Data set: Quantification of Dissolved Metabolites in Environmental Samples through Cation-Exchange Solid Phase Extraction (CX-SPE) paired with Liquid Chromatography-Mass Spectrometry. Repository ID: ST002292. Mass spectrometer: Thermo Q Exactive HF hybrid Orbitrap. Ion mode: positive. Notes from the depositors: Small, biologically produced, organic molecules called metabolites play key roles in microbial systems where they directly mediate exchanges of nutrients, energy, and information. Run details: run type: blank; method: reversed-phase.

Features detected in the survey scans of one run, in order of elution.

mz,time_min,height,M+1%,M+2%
111.522,13.82,5.5e4,-,-
111.522,13.85,5.3e4,-,-
447.348,13.85,4.9e4,-,-
94.546,13.87,1.1e5,-,-
188.564,13.87,2.0e5,-,-
576.467,13.87,8.5e4,39,-
553.391,13.87,8.4e4,42,-
326.208,13.88,5.8e4,40,-
222.550,13.88,5.1e4,-,-
111.522,13.89,4.2e4,-,-
91.030,13.90,1.4e5,-,-
188.564,13.91,1.9e5,-,-
388.394,13.91,4.8e4,-,-
94.546,13.92,9.7e4,-,-
95.050,13.97,9.5e4,-,-
368.389,13.97,1.2e5,28,-
111.522,13.98,5.3e4,-,-
104.037,13.99,5.7e4,-,-
111.522,14.00,6.2e4,-,-
102.092,14.02,1.5e5,-,-
670.469,14.03,6.3e4,32,-
509.505,14.04,5.3e4,-,-
91.030,14.04,1.3e5,-,-
95.050,14.04,9.3e4,-,-
537.536,14.08,4.9e4,-,-
188.564,14.10,1.8e5,-,-
485.477,14.12,3.8e4,-,-
776.234,14.13,1.5e5,67,44
91.030,14.13,1.3e5,-,-
484.473,14.14,1.4e5,-,-
594.316,14.15,4.4e4,-,-
181.015,14.15,1.2e5,-,-
564.430,14.16,9.8e4,40,-
156.991,14.17,1.4e5,-,-
111.522,14.18,6.3e4,-,-
91.030,14.19,1.4e5,-,-
124.043,14.19,5.0e4,-,-
181.015,14.20,1.3e5,-,-
111.522,14.24,5.3e4,-,-
519.140,14.25,7.1e4,46,-
